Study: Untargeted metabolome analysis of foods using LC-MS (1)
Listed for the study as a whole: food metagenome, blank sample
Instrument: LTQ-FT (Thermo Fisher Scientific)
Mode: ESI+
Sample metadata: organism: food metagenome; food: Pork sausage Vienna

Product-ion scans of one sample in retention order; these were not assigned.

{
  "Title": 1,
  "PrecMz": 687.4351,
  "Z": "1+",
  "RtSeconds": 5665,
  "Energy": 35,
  "peak_list": {"344.254": 100}
}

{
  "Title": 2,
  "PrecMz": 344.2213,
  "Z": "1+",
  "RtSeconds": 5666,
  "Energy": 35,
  "peak_list": {"134.943": 39,"136.010": 10,"175.107": 7,"176.088": 8,"176.958": 7,"202.113": 6,"211.039": 12,"212.135": 13,"222.160": 62,"223.180": 44,"230.274": 23,"241.166": 25,"242.163": 27,"259.142": 22,"260.197": 26,"314.217": 23,"315.236": 100,"327.217": 6}
}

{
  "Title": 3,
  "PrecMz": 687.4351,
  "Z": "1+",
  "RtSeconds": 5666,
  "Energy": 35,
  "peak_list": {"344.279": 100}
}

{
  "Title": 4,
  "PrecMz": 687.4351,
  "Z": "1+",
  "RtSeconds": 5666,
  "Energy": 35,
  "peak_list": {"268.194": 3,"344.361": 49,"345.341": 100,"346.372": 47,"378.307": 6,"527.339": 8,"603.295": 7,"643.612": 4,"653.302": 9,"671.345": 11}
}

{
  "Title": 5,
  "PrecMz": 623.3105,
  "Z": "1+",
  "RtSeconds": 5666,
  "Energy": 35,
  "peak_list": {"227.095": 3,"312.194": 9,"364.303": 3,"453.152": 8,"510.281": 17,"511.297": 7,"538.245": 100,"539.249": 57,"552.315": 3,"565.232": 10,"589.311": 4}
}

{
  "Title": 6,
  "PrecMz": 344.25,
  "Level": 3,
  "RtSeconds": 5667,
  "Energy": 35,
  "peak_list": {"98.214": 13,"134.979": 41,"173.046": 3,"174.986": 10,"196.150": 9,"210.814": 9,"222.231": 28,"225.894": 6,"229.297": 10,"241.237": 65,"259.188": 37,"314.085": 100,"314.834": 19}
}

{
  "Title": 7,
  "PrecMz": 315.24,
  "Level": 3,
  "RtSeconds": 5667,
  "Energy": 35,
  "peak_list": {"114.484": 45,"145.053": 19,"148.194": 9,"155.016": 36,"169.306": 26,"193.900": 7,"202.487": 17,"212.210": 50,"229.059": 100,"230.231": 39}
}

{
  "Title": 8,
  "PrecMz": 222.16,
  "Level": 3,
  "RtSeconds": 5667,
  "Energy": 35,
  "peak_list": {"85.976": 24,"112.065": 100,"138.276": 60,"157.228": 26}
}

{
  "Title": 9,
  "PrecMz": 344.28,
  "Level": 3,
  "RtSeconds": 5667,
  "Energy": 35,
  "peak_list": {"98.027": 9,"111.820": 5,"134.954": 36,"145.102": 7,"158.874": 6,"168.031": 7,"173.013": 6,"175.058": 8,"177.114": 11,"211.014": 18,"222.224": 68,"229.172": 18,"241.187": 50,"243.108": 6,"259.254": 27,"309.493": 6,"314.376": 100,"326.353": 6}
}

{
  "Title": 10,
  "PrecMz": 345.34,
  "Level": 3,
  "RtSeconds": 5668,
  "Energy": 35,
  "peak_list": {"329.025": 100}
}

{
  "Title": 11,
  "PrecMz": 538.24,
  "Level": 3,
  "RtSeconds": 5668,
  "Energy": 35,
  "peak_list": {"251.208": 4,"274.708": 5,"331.090": 9,"350.396": 5,"364.352": 4,"388.470": 4,"390.124": 16,"407.352": 11,"409.160": 6,"416.390": 17,"425.218": 45,"435.114": 18,"453.216": 67,"454.083": 7,"455.376": 7,"494.512": 4,"510.386": 100,"520.348": 26}
}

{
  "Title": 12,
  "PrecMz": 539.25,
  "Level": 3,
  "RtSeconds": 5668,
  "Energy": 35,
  "peak_list": {"265.220": 9,"278.976": 17,"303.292": 9,"331.325": 8,"391.383": 8,"412.165": 7,"416.289": 10,"417.377": 11,"425.204": 23,"426.234": 13,"453.315": 43,"454.334": 63,"494.760": 7,"495.535": 8,"510.359": 47,"511.363": 100,"521.072": 10,"521.675": 7}
}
